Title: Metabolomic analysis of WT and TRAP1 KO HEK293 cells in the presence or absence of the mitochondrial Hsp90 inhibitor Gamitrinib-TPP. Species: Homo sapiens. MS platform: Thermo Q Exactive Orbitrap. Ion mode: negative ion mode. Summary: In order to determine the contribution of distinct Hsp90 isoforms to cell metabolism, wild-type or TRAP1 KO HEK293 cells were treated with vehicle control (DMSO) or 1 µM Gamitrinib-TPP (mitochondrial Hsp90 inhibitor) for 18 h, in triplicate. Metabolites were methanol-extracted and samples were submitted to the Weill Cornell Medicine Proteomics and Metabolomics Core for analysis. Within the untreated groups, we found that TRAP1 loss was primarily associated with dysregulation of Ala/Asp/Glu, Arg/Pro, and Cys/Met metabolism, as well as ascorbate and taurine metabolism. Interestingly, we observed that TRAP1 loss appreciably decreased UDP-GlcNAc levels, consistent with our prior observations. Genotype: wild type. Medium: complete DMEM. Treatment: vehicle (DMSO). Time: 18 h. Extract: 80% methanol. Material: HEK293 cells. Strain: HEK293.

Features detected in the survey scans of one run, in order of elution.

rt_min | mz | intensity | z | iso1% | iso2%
10.69 | 280.116 | 3.0e5 | - | - | -
10.69 | 220.938 | 2.9e5 | - | - | -
10.69 | 328.963 | 2.7e5 | - | - | -
10.69 | 434.893 | 2.0e5 | - | - | -
10.69 | 565.000 | 1.8e5 | - | - | -
10.69 | 257.925 | 1.7e5 | - | - | -
10.69 | 337.125 | 1.5e5 | - | - | -
10.69 | 202.971 | 1.4e5 | - | - | -
10.69 | 125.001 | 1.4e5 | - | - | -
10.69 | 280.124 | 1.3e5 | - | - | -
10.69 | 127.047 | 1.3e5 | - | - | -
10.69 | 128.072 | 1.2e5 | - | - | -
10.69 | 435.893 | 1.1e5 | - | - | -
10.69 | 154.999 | 5.4e4 | - | - | -
10.69 | 411.983 | 4.0e4 | - | - | -
10.71 | 253.942 | 3.5e5 | - | - | -
10.71 | 316.096 | 3.2e5 | - | - | -
10.71 | 326.065 | 2.7e5 | - | - | -
10.71 | 383.081 | 1.8e5 | - | - | -
10.71 | 396.064 | 1.6e5 | - | - | -
10.71 | 166.975 | 1.6e5 | - | - | -
10.71 | 283.111 | 1.3e5 | - | - | -
10.71 | 475.959 | 1.2e5 | - | - | -
10.71 | 436.890 | 1.0e5 | - | - | -
10.71 | 130.039 | 9.6e4 | - | - | -
10.71 | 330.481 | 9.4e4 | - | - | -
10.71 | 277.932 | 9.4e4 | - | - | -
10.71 | 139.999 | 4.0e4 | - | - | -
10.73 | 197.958 | 3.4e5 | - | - | -
10.73 | 259.016 | 3.0e5 | - | - | -
10.73 | 80.975 | 2.9e5 | - | - | -
10.73 | 176.961 | 2.8e5 | - | - | -
10.73 | 173.968 | 2.3e5 | - | - | -
10.73 | 277.051 | 2.2e5 | - | - | -
10.73 | 158.046 | 2.1e5 | - | - | -
10.73 | 240.982 | 1.9e5 | - | - | -
10.73 | 290.088 | 1.8e5 | - | - | -
10.73 | 380.905 | 1.8e5 | - | - | -
10.73 | 233.935 | 1.7e5 | - | - | -
10.73 | 142.038 | 1.4e5 | - | - | -
10.73 | 316.902 | 1.2e5 | - | - | -
10.73 | 235.931 | 1.2e5 | - | - | -
10.73 | 392.883 | 1.1e5 | - | - | -
10.73 | 200.951 | 1.1e5 | - | - | -
10.73 | 278.938 | 1.0e5 | - | - | -
10.73 | 139.004 | 9.1e4 | - | - | -
10.73 | 358.081 | 5.5e4 | - | - | -
10.73 | 302.928 | 5.2e4 | - | - | -
10.75 | 384.972 | 2.9e5 | - | - | -
10.75 | 241.005 | 2.4e5 | - | - | -
10.75 | 439.055 | 2.0e5 | - | - | -
10.75 | 440.872 | 1.5e5 | - | - | -
10.75 | 182.035 | 1.5e5 | - | - | -
10.75 | 379.909 | 1.3e5 | - | - | -
10.75 | 386.921 | 1.3e5 | - | - | -
10.75 | 360.030 | 1.2e5 | - | - | -
10.75 | 358.913 | 1.0e5 | - | - | -
10.75 | 362.028 | 9.9e4 | - | - | -
10.75 | 74.940 | 9.4e4 | - | - | -
10.75 | 101.072 | 4.9e4 | - | - | -
10.77 | 236.928 | 2.5e5 | - | - | -
10.77 | 199.954 | 1.8e5 | - | - | -
10.77 | 135.945 | 1.7e5 | - | - | -
10.77 | 344.075 | 1.7e5 | - | - | -
10.77 | 187.098 | 1.6e5 | - | - | -
10.77 | 334.913 | 1.4e5 | - | - | -
10.77 | 261.013 | 1.3e5 | - | - | -
10.77 | 360.087 | 1.2e5 | - | - | -
10.77 | 122.025 | 1.2e5 | - | - | -
10.77 | 439.876 | 1.1e5 | - | - | -
10.77 | 227.913 | 9.5e4 | - | - | -
10.77 | 395.145 | 9.4e4 | - | - | -
10.79 | 350.017 | 4.1e5 | - | - | -
10.79 | 199.001 | 3.7e5 | - | - | -
10.79 | 224.988 | 3.6e5 | - | - | -
10.79 | 352.014 | 1.9e5 | - | - | -
10.79 | 137.036 | 1.6e5 | - | - | -
10.79 | 259.921 | 1.3e5 | - | - | -
10.79 | 143.047 | 1.2e5 | - | - | -
10.79 | 188.068 | 1.2e5 | - | - | -
10.79 | 82.972 | 1.2e5 | - | - | -
10.79 | 355.919 | 1.0e5 | - | - | -
10.79 | 128.049 | 9.6e4 | - | - | -
10.79 | 346.072 | 8.6e4 | - | - | -
10.79 | 297.883 | 8.5e4 | - | - | -
10.79 | 365.991 | 8.2e4 | - | - | -
10.79 | 128.933 | 6.1e4 | - | - | -
10.79 | 278.929 | 4.4e4 | - | - | -
10.81 | 226.986 | 3.9e5 | - | - | -
10.81 | 145.076 | 1.8e5 | - | - | -
10.81 | 330.078 | 1.8e5 | - | - | -
10.81 | 218.994 | 1.7e5 | - | - | -
10.81 | 246.057 | 1.6e5 | - | - | -
10.81 | 371.071 | 1.5e5 | - | - | -
10.81 | 407.976 | 1.3e5 | - | - | -
10.81 | 212.936 | 1.2e5 | - | - | -
10.81 | 158.082 | 1.0e5 | - | - | -
10.81 | 223.039 | 8.5e4 | - | - | -
10.81 | 409.973 | 8.5e4 | - | - | -
10.81 | 288.120 | 7.7e4 | - | - | -
10.82 | 217.083 | 2.6e5 | - | - | -
10.82 | 313.113 | 2.5e5 | - | - | -
10.82 | 128.010 | 2.0e5 | - | - | -
10.82 | 390.886 | 1.6e5 | 1 | 39 | -
10.82 | 127.047 | 1.0e5 | - | - | -
10.82 | 321.050 | 9.1e4 | - | - | -
10.82 | 429.030 | 9.0e4 | - | - | -
10.82 | 349.077 | 8.7e4 | - | - | -
10.82 | 138.875 | 7.1e4 | - | - | -
10.82 | 164.839 | 7.0e4 | - | - | -
10.82 | 243.002 | 6.8e4 | - | - | -
10.82 | 98.974 | 6.8e4 | - | - | -
10.84 | 144.992 | 8.7e4 | - | - | -
10.84 | 278.950 | 8.6e4 | - | - | -
10.84 | 115.004 | 8.0e4 | - | - | -
10.84 | 486.989 | 7.2e4 | - | - | -
10.84 | 299.880 | 6.2e4 | - | - | -
10.84 | 338.895 | 6.1e4 | - | - | -
10.84 | 137.941 | 5.2e4 | - | - | -
10.84 | 307.080 | 2.8e4 | - | - | -
10.86 | 237.124 | 1.4e5 | - | - | -
10.86 | 196.073 | 1.3e5 | - | - | -
10.86 | 276.953 | 1.1e5 | - | - | -
10.86 | 336.909 | 8.6e4 | - | - | -
10.86 | 172.062 | 8.6e4 | - | - | -
10.86 | 290.905 | 8.6e4 | - | - | -
10.86 | 431.027 | 8.0e4 | - | - | -
10.86 | 329.084 | 7.9e4 | - | - | -
10.86 | 229.083 | 7.3e4 | - | - | -
10.86 | 126.936 | 7.0e4 | - | - | -
10.86 | 130.059 | 6.1e4 | - | - | -
10.86 | 248.054 | 5.7e4 | - | - | -
10.86 | 155.009 | 5.2e4 | - | - | -
10.86 | 220.991 | 5.2e4 | - | - | -
10.86 | 258.982 | 5.1e4 | - | - | -
10.88 | 108.902 | 2.6e5 | - | - | -
10.88 | 320.935 | 2.4e5 | - | - | -
10.88 | 141.031 | 2.2e5 | - | - | -
10.88 | 204.020 | 2.0e5 | - | - | -
10.88 | 110.899 | 1.8e5 | - | - | -
10.88 | 146.867 | 1.7e5 | - | - | -
10.88 | 203.056 | 1.2e5 | - | - | -
10.88 | 154.881 | 1.0e5 | - | - | -
10.88 | 169.098 | 1.0e5 | - | - | -
10.88 | 378.893 | 8.4e4 | - | - | -
10.88 | 190.039 | 8.3e4 | - | - | -
10.88 | 352.092 | 7.4e4 | - | - | -
10.88 | 246.020 | 7.1e4 | - | - | -
10.88 | 162.843 | 6.8e4 | - | - | -
10.88 | 136.878 | 6.6e4 | - | - | -
10.88 | 254.962 | 6.5e4 | - | - | -
10.88 | 141.019 | 6.4e4 | - | - | -
10.88 | 206.049 | 6.0e4 | - | - | -
10.88 | 488.986 | 4.7e4 | - | - | -
10.90 | 152.884 | 3.6e5 | - | - | -
10.90 | 150.887 | 3.1e5 | - | - | -
10.90 | 318.938 | 2.5e5 | - | - | -
10.90 | 201.077 | 2.0e5 | - | - | -
10.90 | 174.954 | 1.5e5 | - | - | -
10.90 | 218.049 | 1.5e5 | - | - | -
10.90 | 140.072 | 1.3e5 | - | - | -
10.90 | 106.041 | 1.0e5 | - | - | -
10.90 | 169.834 | 9.8e4 | - | - | -
10.90 | 264.973 | 9.8e4 | - | - | -
10.90 | 206.017 | 9.0e4 | - | - | -
10.90 | 305.099 | 7.9e4 | - | - | -
10.90 | 322.932 | 7.8e4 | - | - | -
10.90 | 82.954 | 7.6e4 | - | - | -
10.90 | 78.959 | 7.1e4 | - | - | -
10.90 | 376.896 | 6.4e4 | - | - | -
10.90 | 358.126 | 6.4e4 | - | - | -
10.90 | 252.884 | 6.0e4 | - | - | -
10.90 | 188.093 | 5.6e4 | - | - | -
10.90 | 406.903 | 5.2e4 | - | - | -
10.90 | 293.082 | 5.2e4 | - | - | -
10.90 | 259.005 | 5.0e4 | - | - | -
10.90 | 215.093 | 4.8e4 | - | - | -
10.90 | 220.887 | 4.3e4 | - | - | -
10.90 | 320.092 | 4.2e4 | - | - | -
10.92 | 167.023 | 3.9e5 | - | - | -
10.92 | 268.801 | 2.7e5 | - | - | -
10.92 | 299.025 | 2.2e5 | - | - | -
10.92 | 95.025 | 1.9e5 | - | - | -
10.92 | 211.001 | 1.5e5 | - | - | -
10.92 | 210.843 | 1.5e5 | - | - | -
10.92 | 169.020 | 1.3e5 | - | - | -
10.92 | 266.804 | 1.2e5 | - | - | -
10.92 | 203.093 | 1.2e5 | - | - | -
10.92 | 208.845 | 1.2e5 | - | - | -
10.92 | 316.026 | 1.1e5 | - | - | -
10.92 | 132.043 | 9.9e4 | - | - | -
10.92 | 307.041 | 9.6e4 | - | - | -
10.92 | 284.775 | 9.4e4 | - | - | -
10.92 | 212.840 | 9.3e4 | - | - | -
10.92 | 254.882 | 8.1e4 | - | - | -
10.92 | 302.082 | 7.1e4 | - | - | -
10.92 | 168.836 | 6.4e4 | - | - | -
10.92 | 219.087 | 6.1e4 | - | - | -
10.92 | 286.772 | 6.0e4 | - | - | -
10.92 | 166.015 | 5.8e4 | - | - | -
10.92 | 272.795 | 5.8e4 | - | - | -
10.92 | 261.055 | 5.6e4 | - | - | -
10.92 | 96.967 | 5.6e4 | - | - | -
10.92 | 229.072 | 3.5e4 | - | - | -
10.94 | 411.089 | 2.0e5 | - | - | -
10.94 | 270.798 | 1.7e5 | - | - | -
10.94 | 231.088 | 5.8e4 | - | - | -
10.94 | 325.184 | 5.4e4 | - | - | -
10.94 | 115.023 | 5.4e4 | - | - | -
10.94 | 119.025 | 5.0e4 | - | - | -
10.96 | 189.005 | 1.7e5 | - | - | -
10.96 | 131.957 | 1.4e5 | - | - | -
10.96 | 134.951 | 4.6e4 | - | - | -
10.96 | 212.021 | 3.2e4 | - | - | -
10.98 | 305.012 | 8.3e4 | - | - | -
10.98 | 125.024 | 5.3e4 | - | - | -
10.98 | 133.954 | 5.2e4 | - | - | -
10.98 | 246.964 | 4.8e4 | - | - | -
11.00 | 231.099 | 1.5e5 | - | - | -
11.00 | 722.068 | 1.1e5 | - | - | -
11.00 | 387.041 | 9.4e4 | - | - | -
11.00 | 389.039 | 8.6e4 | - | - | -
11.00 | 482.988 | 6.0e4 | - | - | -
11.00 | 191.002 | 5.5e4 | - | - | -
11.00 | 780.030 | 5.3e4 | - | - | -
11.02 | 132.030 | 4.2e5 | - | - | -
11.02 | 319.027 | 2.5e5 | - | - | -
11.02 | 191.020 | 2.2e5 | - | - | -
11.02 | 238.093 | 2.1e5 | - | - | -
11.02 | 164.012 | 2.1e5 | - | - | -
11.02 | 136.892 | 1.7e5 | - | - | -
11.02 | 348.087 | 1.7e5 | - | - | -
11.02 | 118.970 | 1.7e5 | - | - | -
11.02 | 189.077 | 1.4e5 | - | - | -
11.02 | 176.981 | 1.4e5 | - | - | -
11.02 | 164.072 | 1.0e5 | - | - | -
11.02 | 171.066 | 1.0e5 | - | - | -
11.02 | 173.057 | 1.0e5 | - | - | -
11.02 | 239.077 | 9.7e4 | - | - | -
11.02 | 192.959 | 9.1e4 | - | - | -
11.02 | 170.833 | 9.0e4 | - | - | -
11.02 | 178.978 | 8.7e4 | - | - | -
11.02 | 124.991 | 7.5e4 | - | - | -
11.02 | 130.015 | 7.2e4 | - | - | -
11.02 | 128.031 | 7.1e4 | - | - | -
11.02 | 130.040 | 6.7e4 | - | - | -
11.02 | 168.914 | 6.1e4 | - | - | -
11.02 | 152.047 | 5.8e4 | - | - | -
11.02 | 170.911 | 5.6e4 | - | - | -
11.02 | 151.026 | 5.6e4 | - | - | -
11.02 | 307.050 | 5.3e4 | - | - | -
11.02 | 154.928 | 4.7e4 | - | - | -
11.02 | 265.148 | 4.7e4 | - | - | -
11.02 | 139.051 | 3.9e4 | - | - | -
11.04 | 576.034 | 2.4e5 | 1 | 16 | 34
11.04 | 778.033 | 8.3e4 | - | - | -
11.04 | 441.003 | 4.3e4 | - | - | -
11.06 | 432.130 | 2.7e5 | - | - | -
11.06 | 720.071 | 2.6e5 | 1 | 31 | -
11.06 | 76.781 | 1.3e5 | - | - | -
11.06 | 143.083 | 8.9e4 | - | - | -
11.06 | 480.991 | 7.9e4 | - | - | -
11.06 | 970.249 | 7.9e4 | - | - | -
11.06 | 381.048 | 6.8e4 | - | - | -
11.06 | 992.230 | 5.9e4 | - | - | -
11.06 | 439.006 | 5.5e4 | - | - | -
11.06 | 367.105 | 5.1e4 | - | - | -
11.06 | 421.069 | 5.1e4 | - | - | -
11.06 | 385.092 | 4.3e4 | - | - | -
11.08 | 180.088 | 3.7e5 | - | - | -
11.08 | 423.032 | 2.5e5 | - | - | -
11.08 | 263.125 | 2.5e5 | - | - | -
11.08 | 425.029 | 1.5e5 | - | - | -
11.08 | 124.004 | 9.6e4 | - | - | -
11.08 | 89.022 | 3.3e4 | - | - | -
11.10 | 370.111 | 1.8e5 | - | - | -
11.10 | 127.040 | 1.5e5 | - | - | -
11.10 | 170.997 | 1.4e5 | - | - | -
11.10 | 637.224 | 1.2e5 | - | - | -
11.10 | 404.098 | 6.8e4 | - | - | -
11.10 | 144.111 | 5.7e4 | - | - | -
11.10 | 695.187 | 5.7e4 | - | - | -
11.10 | 623.228 | 4.8e4 | - | - | -
11.10 | 73.570 | 4.1e4 | - | - | -
11.10 | 170.013 | 4.0e4 | - | - | -
11.10 | 405.092 | 3.7e4 | - | - | -
11.10 | 131.986 | 2.8e4 | - | - | -
11.12 | 578.190 | 1.6e5 | 1 | 22 | -
11.12 | 481.080 | 1.1e5 | - | - | -
11.12 | 489.066 | 5.2e4 | - | - | -
11.12 | 329.076 | 4.7e4 | - | - | -
11.12 | 522.171 | 3.7e4 | - | - | -
11.12 | 182.046 | 2.8e4 | - | - | -
11.14 | 136.007 | 3.8e4 | - | - | -
11.16 | 225.100 | 2.1e5 | - | - | -
11.16 | 544.200 | 1.4e5 | 1 | 31 | -
11.16 | 389.118 | 8.5e4 | - | - | -
11.16 | 204.034 | 5.9e4 | - | - | -
11.16 | 303.997 | 5.5e4 | - | - | -
11.16 | 124.052 | 4.0e4 | - | - | -
11.16 | 169.051 | 3.5e4 | - | - | -
11.19 | 194.906 | 2.8e5 | - | - | -
11.19 | 150.023 | 1.8e5 | - | - | -
11.19 | 321.130 | 1.5e5 | - | - | -
11.19 | 328.024 | 7.7e4 | - | - | -
11.19 | 236.089 | 5.5e4 | - | - | -
11.19 | 195.906 | 4.5e4 | - | - | -
11.19 | 566.184 | 4.1e4 | - | - | -
11.19 | 275.089 | 3.9e4 | - | - | -
11.19 | 194.989 | 3.7e4 | - | - | -
11.19 | 378.089 | 3.2e4 | - | - | -
11.21 | 294.037 | 2.7e5 | - | - | -
11.21 | 235.954 | 1.5e5 | - | - | -
11.21 | 163.991 | 1.5e5 | - | - | -
11.21 | 135.045 | 1.4e5 | - | - | -
11.21 | 140.986 | 1.0e5 | - | - | -
11.21 | 444.031 | 9.2e4 | - | - | -
11.21 | 208.945 | 6.1e4 | - | - | -
11.21 | 208.927 | 5.1e4 | - | - | -
11.21 | 268.902 | 5.0e4 | - | - | -
11.21 | 364.889 | 4.9e4 | - | - | -
11.21 | 142.026 | 4.8e4 | - | - | -
11.21 | 202.072 | 4.8e4 | - | - | -
11.21 | 191.056 | 4.3e4 | - | - | -
11.21 | 138.056 | 4.0e4 | - | - | -
11.21 | 111.045 | 3.2e4 | - | - | -
11.21 | 254.961 | 3.1e4 | - | - | -
11.23 | 243.028 | 3.3e5 | - | - | -
11.23 | 296.033 | 9.0e4 | - | - | -
11.23 | 299.038 | 7.1e4 | - | - | -
11.23 | 285.987 | 6.3e4 | - | - | -
11.23 | 116.929 | 5.7e4 | - | - | -
11.23 | 351.995 | 5.1e4 | - | - | -
11.23 | 279.998 | 4.6e4 | - | - | -
11.23 | 155.009 | 4.5e4 | - | - | -
11.23 | 272.884 | 4.2e4 | - | - | -
11.23 | 182.013 | 4.1e4 | - | - | -
11.23 | 355.978 | 3.9e4 | - | - | -
11.23 | 89.027 | 3.9e4 | - | - | -
11.23 | 155.035 | 3.8e4 | - | - | -
11.23 | 104.039 | 3.7e4 | - | - | -
11.23 | 418.029 | 3.3e4 | - | - | -
11.23 | 290.906 | 2.9e4 | - | - | -
11.25 | 410.043 | 4.3e5 | 1 | 14 | 7
11.25 | 231.060 | 2.1e5 | - | - | -
11.25 | 114.056 | 1.8e5 | - | - | -
11.25 | 105.039 | 1.3e5 | - | - | -
11.25 | 363.102 | 7.9e4 | - | - | -
11.25 | 297.973 | 5.7e4 | - | - | -
11.25 | 324.047 | 5.1e4 | - | - | -
11.25 | 279.000 | 4.8e4 | - | - | -
11.25 | 495.145 | 4.8e4 | - | - | -
11.25 | 488.020 | 3.4e4 | - | - | -
11.25 | 154.997 | 3.2e4 | - | - | -
11.25 | 84.009 | 2.9e4 | - | - | -
11.27 | 192.088 | 3.2e5 | - | - | -
11.27 | 186.038 | 2.2e5 | - | - | -
11.27 | 131.083 | 2.1e5 | - | - | -
11.27 | 210.065 | 8.0e4 | - | - | -
11.27 | 284.099 | 7.4e4 | - | - | -
11.27 | 223.020 | 6.6e4 | - | - | -
11.27 | 361.093 | 5.5e4 | - | - | -
11.27 | 284.268 | 5.2e4 | - | - | -
11.27 | 400.084 | 4.3e4 | - | - | -
11.27 | 197.056 | 4.3e4 | - | - | -
11.27 | 181.010 | 3.8e4 | - | - | -
11.29 | 473.163 | 4.4e5 | 1 | 20 | -
11.29 | 156.067 | 1.1e5 | - | - | -
11.29 | 386.017 | 7.0e4 | - | - | -
11.29 | 664.124 | 6.8e4 | - | - | -
11.29 | 143.021 | 4.7e4 | - | - | -
11.29 | 302.065 | 4.6e4 | - | - | -
11.29 | 333.061 | 4.3e4 | - | - | -
11.29 | 395.013 | 3.5e4 | - | - | -
11.29 | 309.110 | 3.0e4 | - | - | -
11.29 | 283.029 | 2.9e4 | - | - | -
11.29 | 292.017 | 2.9e4 | - | - | -
11.31 | 346.056 | 2.9e5 | - | - | -
11.31 | 299.074 | 1.9e5 | - | - | -
11.31 | 503.174 | 1.4e5 | 1 | 28 | -
11.31 | 95.976 | 6.9e4 | - | - | -
11.31 | 565.146 | 6.5e4 | - | - | -
11.31 | 440.054 | 6.0e4 | - | - | -
11.31 | 348.092 | 5.0e4 | - | - | -
11.31 | 587.127 | 4.7e4 | - | - | -
11.31 | 236.062 | 3.6e4 | - | - | -
11.31 | 341.120 | 3.6e4 | - | - | -
11.31 | 329.076 | 3.5e4 | - | - | -
11.31 | 93.009 | 3.0e4 | - | - | -
11.31 | 174.947 | 3.0e4 | - | - | -
11.31 | 171.077 | 2.7e4 | - | - | -
11.33 | 78.959 | 1.1e5 | - | - | -
11.33 | 249.055 | 7.0e4 | - | - | -
11.33 | 377.002 | 7.0e4 | - | - | -
11.33 | 300.039 | 4.4e4 | - | - | -
11.33 | 364.036 | 4.0e4 | - | - | -
11.33 | 256.992 | 3.5e4 | - | - | -
11.33 | 154.995 | 3.3e4 | - | - | -
11.33 | 111.031 | 3.3e4 | - | - | -
11.33 | 134.025 | 3.0e4 | - | - | -
